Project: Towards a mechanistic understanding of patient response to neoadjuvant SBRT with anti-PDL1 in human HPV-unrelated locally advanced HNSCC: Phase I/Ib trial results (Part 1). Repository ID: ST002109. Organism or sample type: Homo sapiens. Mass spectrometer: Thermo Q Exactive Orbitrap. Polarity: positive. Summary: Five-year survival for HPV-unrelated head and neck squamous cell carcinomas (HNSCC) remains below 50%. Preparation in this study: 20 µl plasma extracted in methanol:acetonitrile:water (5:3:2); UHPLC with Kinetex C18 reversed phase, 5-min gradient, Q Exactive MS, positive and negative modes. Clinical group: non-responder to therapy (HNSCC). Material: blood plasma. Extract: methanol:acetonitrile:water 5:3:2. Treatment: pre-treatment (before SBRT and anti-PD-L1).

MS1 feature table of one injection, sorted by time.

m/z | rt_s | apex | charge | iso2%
100.076 | 105 | 3.3e5 | - | -
134.045 | 105 | 3.3e5 | - | -
132.066 | 105 | 2.7e5 | - | -
329.030 | 105 | 2.7e5 | - | -
69.046 | 105 | 1.8e5 | - | -
135.102 | 105 | 1.7e5 | - | -
143.070 | 105 | 1.5e5 | - | -
262.038 | 105 | 1.4e5 | - | -
80.050 | 105 | 1.3e5 | - | -
124.087 | 105 | 1.3e5 | - | -
102.536 | 105 | 1.3e5 | - | -
349.183 | 105 | 1.1e5 | - | -
167.107 | 105 | 9.7e4 | - | -
127.076 | 105 | 9.4e4 | - | -
337.061 | 105 | 9.2e4 | - | -
348.014 | 105 | 8.9e4 | - | -
143.081 | 105 | 8.4e4 | - | -
128.107 | 105 | 8.3e4 | - | -
169.086 | 105 | 8.3e4 | - | -
112.018 | 105 | 8.1e4 | - | -
156.991 | 105 | 7.9e4 | - | -
208.039 | 105 | 7.4e4 | - | -
153.066 | 105 | 7.3e4 | - | -
125.060 | 105 | 7.0e4 | - | -
185.023 | 105 | 6.0e4 | - | -
83.050 | 105 | 5.9e4 | - | -
151.075 | 105 | 5.8e4 | - | -
85.066 | 105 | 5.4e4 | - | -
237.097 | 105 | 4.9e4 | - | -
268.104 | 105 | 2.5e5 | - | -
147.076 | 105 | 2.2e5 | - | -
363.162 | 105 | 1.9e5 | - | -
416.285 | 105 | 1.7e5 | - | -
393.209 | 105 | 1.4e5 | - | -
159.083 | 105 | 1.3e5 | - | -
223.988 | 105 | 1.3e5 | - | -
195.993 | 105 | 1.1e5 | - | -
97.992 | 105 | 9.3e4 | - | -
111.520 | 105 | 8.4e4 | - | -
167.999 | 105 | 7.4e4 | - | -
123.117 | 105 | 6.4e4 | - | -
75.101 | 105 | 5.8e4 | - | -
185.117 | 105 | 5.8e4 | - | -
447.117 | 105 | 5.2e4 | - | -
146.980 | 105 | 3.8e4 | - | -
355.160 | 105 | 2.9e5 | - | -
130.159 | 105 | 2.1e5 | - | -
385.206 | 105 | 1.8e5 | - | -
85.085 | 105 | 7.9e4 | - | -
94.546 | 105 | 7.1e4 | - | -
149.071 | 105 | 5.9e4 | - | -
183.102 | 105 | 5.2e4 | - | -
195.102 | 105 | 4.6e4 | - | -
460.239 | 106 | 2.9e5 | - | -
490.286 | 106 | 2.8e5 | - | -
520.332 | 106 | 2.5e5 | - | -
197.128 | 106 | 2.5e5 | - | -
82.066 | 106 | 8.1e4 | - | -
195.088 | 106 | 2.2e5 | - | -
664.058 | 106 | 2.0e5 | - | -
287.100 | 106 | 1.0e5 | - | -
737.730 | 106 | 2.5e5 | - | -
829.695 | 106 | 2.1e5 | - | -
663.958 | 106 | 1.9e5 | - | -
664.159 | 106 | 1.6e5 | - | -
737.508 | 107 | 2.1e5 | 3 | -
340.259 | 107 | 2.0e5 | - | -
241.204 | 107 | 1.3e5 | - | -
260.186 | 107 | 3.1e5 | - | -
737.619 | 107 | 2.5e5 | - | -
663.858 | 107 | 1.8e5 | - | -
453.343 | 107 | 1.5e5 | - | -
118.065 | 107 | 1.6e5 | - | -
139.075 | 107 | 1.5e5 | - | -
105.034 | 107 | 1.5e5 | - | -
171.138 | 107 | 1.2e5 | - | -
144.066 | 108 | 3.0e5 | - | -
292.103 | 108 | 2.0e5 | - | -
366.139 | 108 | 1.9e5 | - | -
121.029 | 108 | 1.7e5 | - | -
781.075 | 108 | 1.6e5 | - | -
204.087 | 108 | 1.2e5 | - | -
186.076 | 108 | 1.2e5 | - | -
657.233 | 108 | 1.6e5 | - | -
826.815 | 108 | 1.8e5 | - | -
218.211 | 109 | 3.1e5 | - | -
240.180 | 109 | 2.0e5 | - | -
185.165 | 110 | 9.6e4 | - | -
227.154 | 110 | 1.6e5 | - | -
151.035 | 110 | 1.3e5 | - | -
181.086 | 110 | 1.1e5 | - | -
155.107 | 110 | 1.0e5 | - | -
112.018 | 110 | 9.5e4 | - | -
72.045 | 110 | 9.0e4 | - | -
236.149 | 110 | 8.4e4 | - | -
175.071 | 110 | 6.7e4 | - | -
317.056 | 110 | 2.2e5 | - | -
172.133 | 110 | 2.1e5 | - | -
147.076 | 110 | 1.6e5 | - | -
109.102 | 110 | 1.5e5 | - | -
